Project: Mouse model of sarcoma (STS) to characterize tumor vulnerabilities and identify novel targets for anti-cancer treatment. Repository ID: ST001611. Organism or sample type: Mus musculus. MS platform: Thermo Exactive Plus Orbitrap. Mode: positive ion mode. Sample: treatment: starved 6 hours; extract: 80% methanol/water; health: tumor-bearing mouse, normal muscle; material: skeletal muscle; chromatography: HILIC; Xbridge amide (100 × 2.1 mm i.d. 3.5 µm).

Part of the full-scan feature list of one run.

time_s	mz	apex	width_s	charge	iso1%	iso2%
483	164.008	9.8e4	15	-	-	-
483	239.099	8.9e4	5	-	-	-
483	307.173	8.4e4	7	-	-	-
483	158.093	8.1e4	5	-	-	-
483	235.169	7.3e4	21	-	-	-
483	313.144	6.1e4	20	-	-	-
483	277.212	5.2e4	7	-	-	-
483	232.130	4.8e4	7	-	-	-
483	450.005	2.3e4	9	-	-	-
483	144.066	2.0e4	19	-	-	-
484	160.146	4.2e5	6	-	-	-
484	130.098	2.3e5	12	-	-	-
484	164.092	2.1e5	6	-	-	-
484	319.259	1.9e5	5	-	-	-
484	133.097	1.1e5	7	-	-	-
484	524.150	8.5e4	5	-	-	-
484	351.199	8.5e4	6	-	-	-
484	214.050	7.0e4	5	-	-	-
484	255.077	2.1e4	6	-	-	-
486	182.115	3.5e5	7	-	-	-
486	177.958	1.0e5	28	-	-	-
486	111.092	8.7e4	19	-	-	-
487	257.090	3.0e5	10	-	-	-
487	325.113	2.7e5	7	1	13	-
487	401.215	1.6e5	7	-	-	-
487	435.161	1.3e5	6	-	-	-
487	391.285	1.1e5	69	-	-	-
487	163.060	8.6e4	5	-	-	-
487	203.007	8.3e4	18	-	-	-
487	335.064	5.2e4	9	-	-	-
487	386.240	5.1e4	9	-	-	-
487	96.044	4.1e4	19	-	-	-
487	371.316	3.8e4	17	-	-	-
488	323.145	1.8e5	6	-	-	-
488	365.106	1.0e5	7	-	-	-
488	288.129	6.2e4	4	-	-	-
488	172.153	5.7e4	20	-	-	-
488	253.092	5.4e4	5	-	-	-
488	222.001	5.3e4	19	-	-	-
488	218.125	4.5e4	5	-	-	-
488	243.074	4.3e4	13	-	-	-
488	213.016	4.0e4	20	-	-	-
488	342.139	3.7e4	6	-	-	-
488	152.057	3.1e4	12	-	-	-
488	111.044	3.0e4	6	-	-	-
488	208.009	2.0e4	13	-	-	-
489	213.124	6.4e4	6	-	-	-
489	358.594	6.2e4	5	-	-	-
489	246.170	5.0e4	17	-	-	-
489	187.001	3.8e4	13	-	-	-
489	156.990	3.3e4	12	-	-	-
489	212.043	2.8e4	10	-	-	-
489	208.170	2.4e4	13	-	-	-
489	140.011	2.0e4	12	-	-	-
491	190.119	7.7e4	6	-	-	-
491	132.087	4.6e4	12	-	-	-
491	174.058	3.8e4	13	-	-	-
491	118.097	3.6e4	10	-	-	-
491	273.120	3.5e4	10	-	-	-
491	189.087	3.2e4	8	-	-	-
491	205.127	2.7e4	14	-	-	-
491	248.097	2.7e4	8	-	-	-
491	143.995	2.5e4	13	-	-	-
492	203.053	3.7e5	5	-	-	-
492	132.082	2.9e5	14	-	-	-
492	134.081	1.8e5	14	-	-	-
492	160.097	1.6e5	13	-	-	-
492	249.156	9.5e4	10	-	-	-
492	279.039	9.4e4	5	-	-	-
492	198.097	9.2e4	5	-	-	-
492	263.062	8.5e4	6	-	-	-
492	132.068	6.4e4	13	-	-	-
492	244.067	5.8e4	5	-	-	-
492	132.093	4.8e4	8	-	-	-
492	240.096	4.7e4	5	-	-	-
492	91.054	3.9e4	18	-	-	-
492	316.995	3.3e4	5	-	-	-
492	301.017	2.7e4	5	-	-	-
492	253.148	2.5e4	10	-	-	-
492	91.058	2.3e4	9	-	-	-
492	233.132	2.2e4	8	-	-	-
492	782.568	2.1e4	13	-	-	-
492	283.149	2.1e4	13	-	-	-
492	87.079	1.9e4	10	-	-	-
492	111.067	1.8e4	10	-	-	-
493	133.074	4.7e5	9	1	4	-
493	229.119	2.8e5	8	-	-	-
493	174.088	2.7e5	14	-	-	-
493	132.073	2.7e5	12	-	-	-
493	132.072	2.6e5	13	-	-	-
493	285.156	2.4e5	13	-	-	-
493	84.081	1.5e5	34	-	-	-
493	329.159	1.4e5	10	-	-	-
493	263.147	1.2e5	12	-	-	-
493	236.150	1.1e5	16	-	-	-
493	180.087	9.1e4	8	-	-	-
493	288.204	7.8e4	6	-	-	-
493	371.036	7.1e4	24	-	-	-
493	123.041	6.8e4	20	-	-	-
493	184.082	6.6e4	10	-	-	-
493	343.162	6.4e4	9	-	-	-
493	286.140	5.3e4	8	-	-	-
493	132.085	5.2e4	12	-	-	-
493	156.084	5.1e4	10	-	-	-
493	425.045	4.4e4	9	-	-	-
493	184.046	4.3e4	12	-	-	-
493	128.082	3.9e4	13	-	-	-
493	102.968	3.9e4	20	-	-	-
493	140.069	3.8e4	14	-	-	-
493	249.064	3.7e4	10	-	-	-
493	192.160	3.4e4	12	-	-	-
493	170.100	3.1e4	8	-	-	-
493	213.160	3.1e4	10	-	-	-
493	296.145	3.1e4	13	-	-	-
493	392.288	3.0e4	18	-	-	-
493	399.347	3.0e4	13	-	-	-
493	306.243	3.0e4	12	-	-	-
493	147.064	2.9e4	12	-	-	-
493	198.986	2.7e4	13	-	-	-
493	578.417	2.7e4	10	-	-	-
493	162.076	2.7e4	8	-	-	-
493	370.119	2.6e4	6	-	-	-
493	222.113	2.6e4	9	-	-	-
493	259.022	2.6e4	13	-	-	-
493	205.086	2.6e4	9	-	-	-
493	298.097	2.5e4	13	-	-	-
493	195.003	2.4e4	12	-	-	-
493	119.084	2.4e4	9	-	-	-
493	230.140	2.1e4	9	-	-	-
493	120.966	2.1e4	13	-	-	-
493	115.095	2.1e4	10	-	-	-
493	94.045	2.0e4	12	-	-	-
493	172.072	2.0e4	8	-	-	-
493	260.186	1.8e4	10	-	-	-
493	190.144	1.8e4	9	-	-	-
494	206.055	3.0e5	13	-	-	-
494	149.024	1.7e5	35	1	10	-
494	178.059	1.3e5	12	-	-	-
494	266.124	1.3e5	6	-	-	-
494	152.048	1.3e5	14	-	-	-
494	170.072	1.2e5	19	-	-	-
494	141.084	1.0e5	7	-	-	-
494	213.098	9.2e4	6	-	-	-
494	292.083	8.9e4	5	-	-	-
494	131.118	8.8e4	11	-	-	-
494	128.071	8.4e4	15	-	-	-
494	127.123	7.1e4	16	-	-	-
494	310.177	7.1e4	6	-	-	-
494	315.143	6.7e4	10	-	-	-
494	184.065	6.3e4	6	-	-	-
494	97.991	5.9e4	16	-	-	-
494	450.019	5.8e4	23	-	-	-
494	142.948	5.7e4	12	-	-	-
494	222.029	5.6e4	10	-	-	-
494	184.080	5.4e4	9	-	-	-
494	117.102	5.1e4	15	-	-	-
494	327.009	5.1e4	20	-	-	-
494	100.076	5.0e4	16	-	-	-
494	195.968	4.9e4	26	-	-	-
494	90.091	4.8e4	14	-	-	-
494	122.081	4.7e4	12	-	-	-
494	329.005	4.6e4	19	-	-	-
494	156.070	4.5e4	6	-	-	-
494	204.087	4.5e4	13	-	-	-
494	161.980	3.9e4	26	-	-	-
494	734.569	3.9e4	28	-	-	-
494	88.022	3.6e4	15	-	-	-
494	262.051	3.2e4	8	-	-	-
494	279.160	2.9e4	21	-	-	-
494	288.119	2.7e4	8	-	-	-
494	346.197	2.4e4	7	-	-	-
494	151.097	2.4e4	13	-	-	-
494	243.678	2.1e4	8	-	-	-
494	210.113	1.9e4	8	-	-	-
494	217.107	1.9e4	9	-	-	-
494	170.033	1.8e4	9	-	-	-
494	367.140	1.8e4	7	-	-	-
494	99.531	1.8e4	5	-	-	-
496	157.081	3.9e5	8	1	9	-
496	158.013	3.5e5	15	1	6	-
496	309.130	1.9e5	8	1	13	-
496	259.104	8.4e4	7	-	-	-
496	252.108	7.0e4	5	-	-	-
496	154.045	4.5e4	13	-	-	-
496	257.124	4.3e4	7	-	-	-
496	154.942	3.5e4	12	-	-	-
496	104.992	3.4e4	14	-	-	-
496	89.079	2.7e4	20	-	-	-
496	74.071	2.6e4	14	-	-	-
496	126.055	2.5e4	14	-	-	-
496	136.076	2.0e4	12	-	-	-
496	202.056	2.0e4	7	-	-	-
496	331.112	2.0e4	5	-	-	-
496	134.997	1.9e4	9	-	-	-
496	331.002	1.8e4	9	-	-	-
497	116.986	1.7e5	21	-	-	-
497	160.046	5.7e4	9	-	-	-
497	100.024	5.6e4	14	-	-	-
497	143.038	4.3e4	15	-	-	-
497	119.019	3.7e4	13	-	-	-
497	137.065	2.3e4	10	-	-	-
498	435.162	8.8e4	7	-	-	-
498	184.090	3.3e4	12	-	-	-
498	85.076	2.3e4	14	-	-	-
500	351.159	3.1e5	7	1	13	-
500	127.098	2.6e5	14	1	6	-
500	83.060	1.4e5	12	-	-	-
500	112.087	1.4e5	15	-	-	-
500	150.089	1.2e5	10	-	-	-
500	116.082	1.2e5	13	-	-	-
500	101.008	1.0e5	19	1	15	-
500	126.091	8.5e4	6	-	-	-
500	120.102	7.8e4	10	-	-	-
500	282.119	7.3e4	5	-	-	-
500	143.082	6.2e4	6	-	-	-
500	125.000	4.7e4	11	-	-	-
500	99.979	4.6e4	19	-	-	-
500	197.104	3.3e4	5	-	-	-
500	198.124	3.3e4	12	-	-	-
500	180.979	2.4e4	13	-	-	-
500	157.061	2.1e4	10	-	-	-
501	93.045	3.6e5	4	-	-	-
501	157.074	1.1e5	13	-	-	-
501	143.118	8.4e4	10	-	-	-
501	146.071	7.7e4	6	-	-	-
501	151.045	6.7e4	5	-	-	-
501	142.134	6.1e4	11	-	-	-
502	83.060	4.1e5	6	-	-	-
502	475.203	3.6e5	6	-	-	-
502	152.082	3.3e5	6	-	-	-
502	114.061	2.9e5	6	-	-	-
502	138.066	2.6e5	7	-	-	-
502	238.100	1.8e5	4	-	-	-
502	82.052	1.7e5	7	-	-	-
502	325.083	1.3e5	5	-	-	-
502	192.077	9.5e4	6	-	-	-
502	111.068	7.9e4	9	-	-	-
503	99.092	1.7e5	62	-	-	-
503	81.044	1.7e5	5	-	-	-
503	166.097	1.3e5	9	-	-	-
503	111.055	8.7e4	16	-	-	-
503	72.043	2.6e4	9	-	-	-
504	489.220	4.1e5	6	1	35	-
504	245.106	4.1e5	6	-	-	-
504	424.196	2.9e5	12	-	-	-
504	213.101	2.6e5	5	-	-	-
504	501.159	2.4e5	6	-	-	-
504	97.076	2.2e5	5	-	-	-
504	372.199	2.2e5	11	-	-	-
504	255.145	2.1e5	12	-	-	-
504	339.098	1.9e5	8	-	-	-
504	112.555	1.9e5	8	-	-	-
504	223.119	1.7e5	7	-	-	-
504	589.177	1.6e5	7	-	-	-
504	149.047	1.5e5	8	-	-	-
504	82.052	1.5e5	9	-	-	-
504	171.090	1.1e5	9	-	-	-
504	668.159	6.6e4	8	-	-	-
504	196.131	6.6e4	5	-	-	-
504	182.093	6.5e4	6	-	-	-
504	154.073	6.2e4	7	-	-	-
504	160.555	4.9e4	6	-	-	-
506	503.236	4.3e5	6	1	26	-
506	252.114	4.2e5	7	-	-	-
506	180.114	3.4e5	7	-	-	-
506	323.120	2.7e5	8	-	-	-
506	150.103	2.7e5	6	-	-	-
506	179.130	1.3e5	6	-	-	-
506	72.044	1.2e5	7	-	-	-
506	279.077	1.2e5	7	-	-	-
506	95.057	1.1e5	6	-	-	-
506	152.567	1.0e5	7	-	-	-
507	96.068	4.7e5	7	-	-	-
507	81.044	1.6e5	9	-	-	-
507	158.053	1.1e5	8	-	-	-
507	687.468	7.8e4	10	-	-	-
508	325.113	2.4e5	6	-	-	-
508	358.208	2.3e5	8	-	-	-
508	145.050	1.2e5	4	-	-	-
508	487.166	1.2e5	5	-	-	-
508	97.029	1.1e5	6	-	-	-
508	105.110	6.6e4	9	-	-	-
509	74.097	2.1e5	66	-	-	-
509	318.203	1.5e5	7	-	-	-
509	219.134	1.2e5	6	-	-	-
509	438.211	1.1e5	7	-	-	-
509	527.159	8.1e4	6	-	-	-
509	125.071	7.8e4	23	-	-	-
509	82.998	7.3e4	38	-	-	-
509	160.097	7.1e4	9	-	-	-
509	285.094	6.7e4	8	-	-	-
509	228.232	6.5e4	32	-	-	-
509	361.076	4.3e4	5	-	-	-
510	90.055	2.7e5	10	-	-	-
510	258.111	1.4e5	7	-	-	-
510	274.187	1.1e5	6	-	-	-
510	252.144	1.0e5	8	-	-	-
510	482.198	9.6e4	5	-	-	-
510	150.078	8.0e4	5	-	-	-
510	125.108	7.4e4	25	-	-	-
510	125.028	4.3e4	44	-	-	-
510	297.087	4.3e4	6	-	-	-
510	142.134	4.2e4	6	-	-	-
510	140.995	3.6e4	26	-	-	-
510	186.078	3.6e4	8	-	-	-
510	734.569	3.0e4	6	-	-	-
510	144.139	2.8e4	24	-	-	-
510	88.022	2.5e4	26	-	-	-
510	128.018	2.4e4	24	-	-	-
511	127.098	2.2e5	9	-	-	-
511	133.074	2.0e5	8	-	-	-
511	147.077	1.9e5	25	-	-	-
511	102.091	1.7e5	29	-	-	-
511	139.098	1.4e5	7	-	-	-
511	174.088	1.3e5	8	-	-	-
511	167.049	1.1e5	54	-	-	-
511	236.150	1.1e5	8	-	-	-
511	82.014	9.5e4	27	-	-	-
511	207.006	9.4e4	22	-	-	-
511	243.176	9.0e4	6	-	-	-
511	529.972	6.3e4	25	-	-	-
511	100.076	5.4e4	25	-	-	-
511	163.116	5.2e4	26	-	-	-
511	308.092	5.0e4	21	-	-	-
511	143.082	5.0e4	24	-	-	-
511	241.032	4.8e4	12	-	-	-
511	102.066	4.4e4	27	-	-	-
511	192.160	4.2e4	25	-	-	-
511	176.103	3.5e4	11	-	-	-
511	120.102	3.4e4	26	-	-	-
511	189.135	3.3e4	8	-	-	-
511	145.076	3.3e4	25	-	-	-
511	306.243	3.3e4	24	-	-	-
511	165.114	2.7e4	24	-	-	-
511	106.050	2.6e4	17	-	-	-
511	349.074	2.1e4	17	-	-	-
511	76.039	1.9e4	19	-	-	-
511	215.158	1.9e4	24	-	-	-
513	123.055	4.6e5	26	-	-	-
513	276.156	2.6e5	8	1	12	-
513	84.081	1.4e5	27	-	-	-
513	322.993	1.1e5	26	-	-	-
513	261.037	1.0e5	25	-	-	-
513	130.087	9.7e4	9	-	-	-
513	166.052	7.2e4	26	-	-	-
513	127.123	6.6e4	25	-	-	-
513	134.118	6.4e4	10	-	-	-
513	429.041	5.0e4	24	-	-	-
513	141.005	4.8e4	26	-	-	-
513	223.075	4.7e4	8	-	-	-
513	177.958	4.6e4	24	-	-	-
513	203.007	3.9e4	24	-	-	-
513	184.046	3.8e4	27	-	-	-
513	350.059	3.5e4	24	-	-	-
513	444.032	3.2e4	24	-	-	-
513	371.316	2.8e4	27	-	-	-
513	102.055	2.7e4	24	-	-	-
513	156.070	2.6e4	13	-	-	-
513	450.019	2.6e4	21	-	-	-
513	159.077	2.6e4	25	-	-	-
513	164.129	2.5e4	8	-	-	-
513	142.087	2.4e4	9	-	-	-
513	156.083	2.3e4	24	-	-	-
513	161.980	2.0e4	21	-	-	-
513	222.001	2.0e4	22	-	-	-
513	208.170	1.8e4	23	-	-	-
513	383.070	1.8e4	11	-	-	-
513	164.009	1.8e4	21	-	-	-
514	104.071	9.7e4	25	-	-	-
514	849.654	5.9e4	4	-	-	-
514	851.151	4.0e4	7	1	75	-
514	371.037	3.3e4	21	-	-	-
514	90.091	3.2e4	22	-	-	-
514	183.062	2.8e4	21	-	-	-
514	341.004	2.8e4	24	-	-	-
514	248.160	2.7e4	5	-	-	-
514	851.936	2.4e4	8	-	-	-
514	260.186	2.3e4	20	-	-	-
514	855.434	1.9e4	7	-	-	-
515	246.181	8.4e4	13	-	-	-
515	128.046	6.8e4	29	-	-	-
515	849.438	6.5e4	6	-	-	-
515	849.512	5.5e4	6	-	-	-
515	852.295	4.9e4	6	-	-	-
515	852.364	4.2e4	9	-	-	-
515	852.076	2.9e4	6	-	-	-
515	849.369	2.7e4	8	-	-	-
515	852.220	2.6e4	14	-	-	-
515	147.113	1.8e4	19	-	-	-
517	262.140	1.2e5	10	-	-	-
517	375.224	8.7e4	6	-	-	-
517	247.094	5.7e4	22	-	-	-
517	188.116	5.4e4	6	-	-	-
517	195.969	4.2e4	24	-	-	-
517	851.009	3.3e4	8	-	-	-
517	154.059	3.3e4	21	-	-	-
517	851.078	3.2e4	11	-	-	-
517	849.583	3.2e4	11	-	-	-
517	136.048	3.1e4	21	-	-	-
517	795.473	2.7e4	9	-	-	-
